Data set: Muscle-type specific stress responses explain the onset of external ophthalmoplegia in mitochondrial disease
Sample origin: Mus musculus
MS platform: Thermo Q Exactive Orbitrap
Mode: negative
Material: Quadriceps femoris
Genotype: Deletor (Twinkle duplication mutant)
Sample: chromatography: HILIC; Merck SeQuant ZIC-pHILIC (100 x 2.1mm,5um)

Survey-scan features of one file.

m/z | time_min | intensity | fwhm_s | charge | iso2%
168.991 | 11.64 | 9.7e5 | 11 | - | -
78.957 | 11.66 | 3.7e5 | 6 | - | -
254.913 | 11.66 | 3.4e5 | 14 | - | -
59.997 | 11.66 | 2.9e5 | 45 | - | -
88.041 | 11.68 | 7.6e6 | 5 | - | -
347.040 | 11.68 | 6.2e6 | 5 | - | -
179.056 | 11.70 | 2.9e6 | 11 | - | -
71.014 | 11.70 | 2.3e6 | 13 | - | -
512.823 | 11.70 | 4.9e5 | 20 | - | -
59.014 | 11.72 | 2.7e6 | 26 | - | -
74.025 | 11.76 | 3.5e5 | 27 | - | -
96.973 | 11.78 | 8.8e5 | 13 | - | -
565.049 | 11.78 | 5.5e5 | 8 | - | -
61.006 | 11.80 | 6.2e6 | 7 | - | -
89.002 | 11.80 | 4.2e5 | 77 | - | -
135.030 | 11.84 | 2.1e6 | 17 | - | -
207.015 | 11.84 | 1.6e6 | 11 | - | -
103.041 | 11.86 | 2.5e5 | 18 | - | -
136.950 | 11.88 | 5.4e5 | 47 | - | -
101.025 | 11.88 | 3.9e5 | 12 | - | -
460.028 | 11.90 | 1.2e6 | 8 | - | -
75.009 | 11.92 | 6.1e5 | 17 | - | -
80.965 | 11.92 | 5.1e5 | 31 | - | -
301.081 | 11.92 | 4.8e5 | 8 | - | -
59.985 | 11.92 | 4.5e5 | 24 | - | -
362.051 | 11.94 | 4.3e6 | 11 | 1 | -
203.104 | 11.94 | 2.0e6 | 8 | - | -
180.522 | 11.94 | 9.1e5 | 10 | - | -
259.022 | 12.04 | 9.8e5 | 12 | - | -
401.061 | 12.10 | 1.6e6 | 9 | - | -
151.038 | 12.10 | 6.1e5 | 6 | - | -
285.073 | 12.10 | 5.3e5 | 8 | - | -
303.084 | 12.12 | 3.3e6 | 9 | 1 | -
392.981 | 12.12 | 4.4e5 | 8 | - | -
60.981 | 12.16 | 6.5e6 | 7 | - | -
59.025 | 12.16 | 5.8e5 | 42 | - | -
611.146 | 12.18 | 7.4e5 | 12 | - | -
154.062 | 12.20 | 9.5e5 | 44 | - | -
135.066 | 12.20 | 3.2e5 | 17 | - | -
60.988 | 12.22 | 1.7e6 | 14 | - | -
114.056 | 12.22 | 3.1e5 | 33 | - | -
74.025 | 12.23 | 3.7e5 | 9 | - | -
237.124 | 12.23 | 2.0e5 | 11 | - | -
103.041 | 12.27 | 2.9e5 | 23 | - | -
143.108 | 12.29 | 4.0e5 | 26 | - | -
283.264 | 12.33 | 3.6e5 | 43 | - | -
101.025 | 12.33 | 2.8e5 | 12 | - | -
165.041 | 12.37 | 6.2e5 | 18 | - | -
168.981 | 12.37 | 5.7e5 | 8 | - | -
60.981 | 12.41 | 6.8e6 | 10 | - | -
60.997 | 12.41 | 2.0e6 | 8 | - | -
157.123 | 12.43 | 4.9e5 | 47 | - | -
89.022 | 12.47 | 5.4e5 | 10 | - | -
115.040 | 12.47 | 3.2e5 | 20 | - | -
129.056 | 12.49 | 5.7e5 | 14 | - | -
61.007 | 12.51 | 1.7e6 | 10 | - | -
209.030 | 12.51 | 1.1e6 | 25 | - | -
60.998 | 12.55 | 1.4e6 | 21 | - | -
60.988 | 12.57 | 2.5e6 | 5 | - | -
347.040 | 12.61 | 4.6e6 | 5 | - | -
61.988 | 12.61 | 3.9e6 | 5 | - | -
84.009 | 12.61 | 3.3e6 | 31 | - | -
61.006 | 12.65 | 5.0e6 | 5 | - | -
194.937 | 12.69 | 7.5e5 | 19 | - | -
74.025 | 12.69 | 2.9e5 | 18 | - | -
96.961 | 12.71 | 4.8e6 | 5 | - | -
88.988 | 12.71 | 1.1e6 | 10 | - | -
89.022 | 12.71 | 4.9e5 | 11 | - | -
138.971 | 12.71 | 4.4e5 | 5 | - | -
59.014 | 12.75 | 2.7e6 | 57 | - | -
85.030 | 12.75 | 4.8e5 | 14 | - | -
101.025 | 12.75 | 2.2e5 | 23 | - | -
194.928 | 12.77 | 7.3e6 | 10 | - | -
173.009 | 12.79 | 6.1e6 | 11 | 1 | -
98.956 | 12.79 | 4.9e5 | 10 | - | -
129.020 | 12.81 | 2.0e6 | 11 | - | -
196.923 | 12.83 | 7.2e5 | 10 | - | -
59.025 | 12.85 | 5.0e5 | 14 | - | -
59.985 | 12.87 | 4.4e5 | 10 | - | -
91.669 | 12.89 | 1.8e5 | 7 | - | -
74.025 | 12.93 | 2.8e5 | 35 | - | -
60.021 | 12.95 | 4.0e5 | 171 | - | -
111.009 | 12.95 | 2.9e5 | 14 | - | -
59.014 | 12.97 | 2.7e6 | 8 | - | -
194.947 | 12.97 | 1.1e6 | 35 | - | -
256.236 | 12.97 | 5.6e5 | 14 | - | -
209.030 | 12.97 | 5.1e5 | 13 | - | -
165.041 | 12.97 | 3.0e5 | 10 | - | -
101.061 | 13.03 | 3.3e5 | 20 | - | -
96.970 | 13.05 | 7.5e6 | 16 | - | -
103.041 | 13.05 | 2.9e5 | 26 | - | -
60.942 | 13.07 | 1.1e6 | 41 | - | -
60.981 | 13.09 | 7.2e6 | 8 | - | -
59.014 | 13.19 | 3.0e6 | 10 | - | -
89.047 | 13.19 | 3.9e5 | 125 | - | -
283.264 | 13.21 | 4.9e5 | 18 | - | -
292.924 | 13.25 | 4.3e5 | 31 | - | -
117.020 | 13.25 | 2.5e5 | 10 | - | -
61.006 | 13.27 | 6.4e6 | 7 | - | -
59.025 | 13.27 | 5.7e5 | 46 | - | -
